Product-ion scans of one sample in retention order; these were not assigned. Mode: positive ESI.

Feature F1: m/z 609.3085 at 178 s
131.074 61%, 143.006 59%, 181.054 73%, 198.904 61%, 203.034 61%
249.966 59%, 294.128 76%, 364.114 77%, 517.302 64%, 607.229 100%

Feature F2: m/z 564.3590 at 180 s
147.003 31%, 181.990 30%, 229.924 37%, 286.206 36%, 297.925 36%
388.239 31%, 505.136 46%, 547.331 100%, 548.343 49%, 564.355 37%

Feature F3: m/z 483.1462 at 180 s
110.043 18%, 137.062 17%, 140.051 17%, 181.050 100%, 181.070 19%
182.054 18%, 199.055 17%, 225.130 17%, 237.113 18%, 326.140 17%

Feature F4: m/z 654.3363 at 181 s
204.855 21%, 238.171 21%, 265.145 24%, 267.148 19%, 369.213 21%
399.149 22%, 400.008 21%, 495.524 29%, 540.126 24%, 654.334 100%

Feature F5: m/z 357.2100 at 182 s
126.975 33%, 137.060 31%, 241.008 33%, 250.152 30%, 262.952 33%
277.082 31%, 297.132 40%, 338.185 32%, 355.233 31%, 357.215 100%

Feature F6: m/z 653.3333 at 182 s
227.910 16%, 240.157 17%, 265.074 19%, 277.877 15%, 291.031 19%
351.209 22%, 435.174 16%, 497.915 16%, 633.347 19%, 653.333 100%

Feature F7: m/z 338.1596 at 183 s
120.988 72%, 205.055 72%, 219.799 100%, 252.120 92%, 260.981 84%
291.156 87%, 303.367 70%, 321.306 75%, 327.176 84%, 336.142 70%

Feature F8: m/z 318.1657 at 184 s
142.024 45%, 174.038 48%, 181.057 100%, 197.117 47%, 240.194 50%
271.122 52%, 275.058 44%, 279.056 52%, 284.072 50%, 286.081 58%

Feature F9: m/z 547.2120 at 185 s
212.183 12%, 337.201 16%, 343.096 12%, 450.054 15%, 509.016 13%
509.483 13%, 526.477 12%, 526.511 14%, 545.212 12%, 547.216 100%

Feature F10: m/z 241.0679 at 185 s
104.957 32%, 111.053 43%, 166.130 34%, 181.051 58%, 197.125 33%
205.092 41%, 207.109 35%, 209.159 40%, 239.088 40%, 241.071 100%

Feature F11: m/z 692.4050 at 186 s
273.871 31%, 286.974 35%, 538.014 32%, 609.027 28%, 621.114 28%
628.975 32%, 631.348 47%, 675.384 45%, 676.430 37%, 692.410 100%

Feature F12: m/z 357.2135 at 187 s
99.046 25%, 121.102 24%, 205.058 25%, 221.082 26%, 227.181 26%
250.153 38%, 260.104 25%, 274.145 25%, 349.172 27%, 357.211 100%

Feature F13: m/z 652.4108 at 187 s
193.097 24%, 265.177 21%, 267.152 32%, 275.184 20%, 429.027 21%
477.197 19%, 635.382 67%, 645.336 23%, 648.986 21%, 652.402 100%

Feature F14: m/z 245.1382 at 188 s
97.102 37%, 113.133 32%, 117.046 33%, 137.062 42%, 171.107 100%
192.147 36%, 203.042 53%, 214.083 35%, 243.117 38%, 245.140 92%

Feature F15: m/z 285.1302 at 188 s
106.046 11%, 138.984 9%, 207.103 9%, 223.238 11%, 225.109 12%
239.146 10%, 244.998 11%, 283.124 9%, 283.166 12%, 285.132 100%

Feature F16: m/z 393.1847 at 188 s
80.096 24%, 100.055 28%, 115.959 23%, 133.088 27%, 149.022 21%
167.037 33%, 249.086 25%, 279.173 25%, 390.049 25%, 393.186 100%

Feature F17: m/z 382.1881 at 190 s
274.125 23%, 351.052 24%, 354.116 23%, 356.123 23%, 362.244 23%
367.982 24%, 371.195 90%, 379.185 23%, 379.689 27%, 382.191 100%

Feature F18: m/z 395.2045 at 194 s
199.125 16%, 211.089 17%, 223.068 15%, 308.774 17%, 312.172 15%
321.081 17%, 335.245 16%, 350.139 17%, 393.479 20%, 395.203 100%

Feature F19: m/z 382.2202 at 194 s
210.026 49%, 212.935 58%, 213.094 47%, 227.064 39%, 248.148 41%
362.226 77%, 373.218 100%, 374.089 51%, 374.210 48%, 382.218 50%

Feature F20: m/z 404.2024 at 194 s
138.892 58%, 191.100 56%, 225.040 56%, 245.070 51%, 253.151 53%
345.148 58%, 394.217 53%, 402.120 100%, 402.168 66%, 404.204 93%

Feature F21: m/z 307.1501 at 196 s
135.079 16%, 170.988 19%, 174.135 27%, 180.030 20%, 188.002 18%
249.036 21%, 271.180 16%, 298.149 23%, 305.141 16%, 307.147 100%

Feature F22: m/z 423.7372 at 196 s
177.115 46%, 180.084 44%, 183.087 57%, 258.019 46%, 263.149 51%
296.159 45%, 404.238 47%, 405.179 47%, 413.244 58%, 415.221 100%

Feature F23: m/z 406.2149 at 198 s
210.124 26%, 229.086 33%, 254.146 29%, 257.150 28%, 275.045 28%
348.010 29%, 390.898 28%, 395.235 29%, 404.238 30%, 406.214 100%

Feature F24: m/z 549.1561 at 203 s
193.053 7%, 213.100 6%, 303.159 7%, 368.968 5%, 369.924 5%
519.967 5%, 526.992 8%, 527.495 5%, 543.980 6%, 549.158 100%

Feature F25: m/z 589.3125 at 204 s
94.931 38%, 306.160 40%, 492.158 40%, 505.027 53%, 539.164 40%
578.828 45%, 586.826 100%, 586.981 39%, 587.328 71%, 589.308 67%

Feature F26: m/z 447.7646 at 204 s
133.084 52%, 166.084 46%, 276.157 47%, 283.090 49%, 381.193 44%
382.204 51%, 428.075 49%, 439.247 100%, 445.287 50%, 447.770 53%

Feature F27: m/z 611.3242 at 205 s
133.089 23%, 300.035 27%, 333.745 33%, 542.125 23%, 584.025 25%
600.340 41%, 600.827 32%, 608.842 56%, 609.345 97%, 611.326 100%

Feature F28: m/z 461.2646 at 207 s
148.049 46%, 177.110 61%, 210.116 41%, 276.155 79%, 343.051 50%
405.175 46%, 409.163 43%, 450.778 44%, 458.793 100%, 461.271 84%

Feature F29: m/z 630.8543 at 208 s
263.951 19%, 380.060 21%, 382.224 18%, 385.171 18%, 585.161 19%
598.309 20%, 622.339 24%, 622.394 18%, 624.327 19%, 630.849 100%

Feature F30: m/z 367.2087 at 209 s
251.107 19%, 251.128 15%, 251.179 18%, 279.043 17%, 293.133 15%
303.093 16%, 308.358 17%, 320.105 20%, 322.767 21%, 367.209 100%

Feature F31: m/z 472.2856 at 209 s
133.086 37%, 153.092 32%, 221.139 58%, 222.145 34%, 287.177 34%
384.230 34%, 411.137 45%, 450.177 32%, 470.267 39%, 472.288 100%

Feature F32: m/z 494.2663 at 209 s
228.875 27%, 285.093 28%, 305.152 28%, 355.185 38%, 396.046 28%
402.001 30%, 483.274 43%, 484.274 29%, 491.259 45%, 494.272 100%

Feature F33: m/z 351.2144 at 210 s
211.101 60%, 215.016 81%, 258.179 56%, 261.020 51%, 317.068 90%
333.194 50%, 334.281 63%, 340.080 50%, 349.169 50%, 349.195 100%

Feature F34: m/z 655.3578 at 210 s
195.166 28%, 343.117 31%, 369.102 30%, 644.364 33%, 651.407 29%
652.356 51%, 652.873 100%, 653.332 37%, 653.373 56%, 655.355 90%

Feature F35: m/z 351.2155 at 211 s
163.894 29%, 211.072 30%, 244.055 36%, 268.875 37%, 274.999 31%
281.011 30%, 299.239 29%, 349.167 61%, 349.197 32%, 351.214 100%

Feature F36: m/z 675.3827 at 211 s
155.073 40%, 294.128 38%, 306.056 44%, 351.209 46%, 383.189 42%
437.230 58%, 482.009 40%, 623.005 38%, 673.394 41%, 675.380 100%

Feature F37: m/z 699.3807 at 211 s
122.064 35%, 257.090 33%, 349.194 35%, 438.231 34%, 482.254 36%
635.676 35%, 638.927 39%, 666.873 35%, 696.898 64%, 699.384 100%

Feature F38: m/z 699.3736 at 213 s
325.088 20%, 416.185 23%, 435.241 20%, 449.012 21%, 635.350 20%
636.128 20%, 653.237 27%, 695.937 19%, 697.397 47%, 699.376 100%

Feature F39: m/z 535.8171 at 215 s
133.089 29%, 303.135 28%, 326.097 26%, 370.055 27%, 475.972 27%
488.589 31%, 507.199 27%, 525.322 27%, 533.174 29%, 535.816 100%

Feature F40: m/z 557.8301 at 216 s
117.087 28%, 177.115 27%, 254.137 27%, 313.101 32%, 510.184 27%
527.802 29%, 535.801 27%, 549.327 49%, 550.316 29%, 557.829 100%

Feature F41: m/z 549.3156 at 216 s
188.103 25%, 189.136 28%, 232.123 29%, 417.144 30%, 527.509 31%
545.946 32%, 546.838 57%, 547.266 25%, 547.348 39%, 549.316 100%

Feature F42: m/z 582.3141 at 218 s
221.120 15%, 285.045 15%, 386.715 15%, 502.910 17%, 532.999 15%
571.332 25%, 579.838 67%, 580.236 19%, 580.340 27%, 582.317 100%

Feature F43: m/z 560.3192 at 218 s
133.087 100%, 173.083 58%, 177.107 56%, 221.136 56%, 226.075 55%
252.076 57%, 265.161 57%, 287.173 97%, 441.251 61%, 557.825 70%

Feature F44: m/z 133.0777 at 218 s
80.067 20%, 118.051 25%, 129.029 24%, 133.078 100%

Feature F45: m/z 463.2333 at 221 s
115.039 42%, 132.105 42%, 133.066 40%, 187.109 40%, 255.277 42%
284.168 74%, 307.170 71%, 308.177 64%, 349.182 100%, 373.180 63%

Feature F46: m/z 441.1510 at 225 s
131.076 9%, 173.118 8%, 181.044 7%, 188.103 8%, 284.169 9%
285.046 8%, 291.136 9%, 438.226 15%, 438.898 11%, 441.152 100%

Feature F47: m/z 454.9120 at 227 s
133.089 34%, 134.089 32%, 177.110 41%, 196.090 37%, 201.780 32%
221.138 37%, 360.251 33%, 452.275 56%, 452.930 38%, 453.280 100%

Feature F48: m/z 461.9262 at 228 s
144.079 43%, 188.101 41%, 191.100 42%, 221.137 100%, 339.189 42%
454.939 40%, 455.266 50%, 460.252 47%, 460.282 47%, 461.924 73%

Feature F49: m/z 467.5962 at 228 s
162.095 55%, 168.013 56%, 185.115 55%, 221.135 77%, 254.143 100%
257.815 62%, 383.213 69%, 409.123 63%, 460.269 62%, 465.288 66%

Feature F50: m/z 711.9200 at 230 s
137.060 48%, 214.797 62%, 309.211 45%, 476.254 46%, 526.143 49%
608.089 54%, 639.193 50%, 709.945 51%, 710.014 56%, 711.910 100%

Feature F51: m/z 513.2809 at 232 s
133.089 24%, 285.126 25%, 323.844 28%, 491.299 27%, 497.285 24%
504.281 24%, 504.965 29%, 505.954 26%, 511.613 63%, 513.285 100%

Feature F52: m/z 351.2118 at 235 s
105.071 13%, 137.081 15%, 225.187 13%, 263.146 17%, 269.205 13%
289.075 12%, 309.030 15%, 349.198 14%, 349.287 15%, 351.214 100%

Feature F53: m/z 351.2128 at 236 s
149.139 9%, 181.113 10%, 185.126 10%, 218.176 10%, 218.788 11%
292.142 11%, 305.172 14%, 321.174 11%, 349.201 12%, 351.212 100%

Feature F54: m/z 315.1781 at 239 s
169.793 88%, 209.116 81%, 216.121 61%, 227.174 68%, 230.072 100%
253.117 70%, 254.083 86%, 257.020 74%, 278.339 98%, 313.224 74%

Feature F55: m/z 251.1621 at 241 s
114.952 20%, 147.157 21%, 174.816 20%, 222.240 24%, 228.917 18%
232.078 22%, 233.082 18%, 249.108 27%, 249.146 17%, 251.162 100%

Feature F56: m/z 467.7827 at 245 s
168.109 55%, 215.072 52%, 239.091 54%, 306.073 80%, 309.183 52%
331.329 58%, 378.970 52%, 386.230 54%, 439.102 62%, 465.270 100%

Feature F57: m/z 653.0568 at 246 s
133.084 80%, 174.890 81%, 221.135 97%, 276.152 74%, 287.180 72%
309.687 100%, 329.119 91%, 375.221 77%, 440.437 87%, 651.393 90%

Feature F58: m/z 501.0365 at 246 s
102.072 30%, 155.105 73%, 177.114 100%, 199.127 44%, 221.137 42%
243.149 52%, 285.859 31%, 301.833 31%, 494.532 36%, 499.236 31%

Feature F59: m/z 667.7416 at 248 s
104.043 32%, 133.091 32%, 146.090 44%, 210.067 34%, 277.088 41%
419.256 32%, 609.562 37%, 664.029 33%, 665.224 100%, 666.226 48%

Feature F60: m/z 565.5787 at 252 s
221.137 100%, 228.186 50%, 265.167 50%, 279.841 96%, 294.859 50%
327.100 57%, 353.206 63%, 361.983 50%, 397.250 66%, 563.318 55%

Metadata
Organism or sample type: Homo sapiens
Instrument: maXis
Sample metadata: material: skin swab; clinical group: healthy; method: electrospray ionization (positive), C18 reverse phase, maXis Impact; extract: ethanol-water (1:1)
Title: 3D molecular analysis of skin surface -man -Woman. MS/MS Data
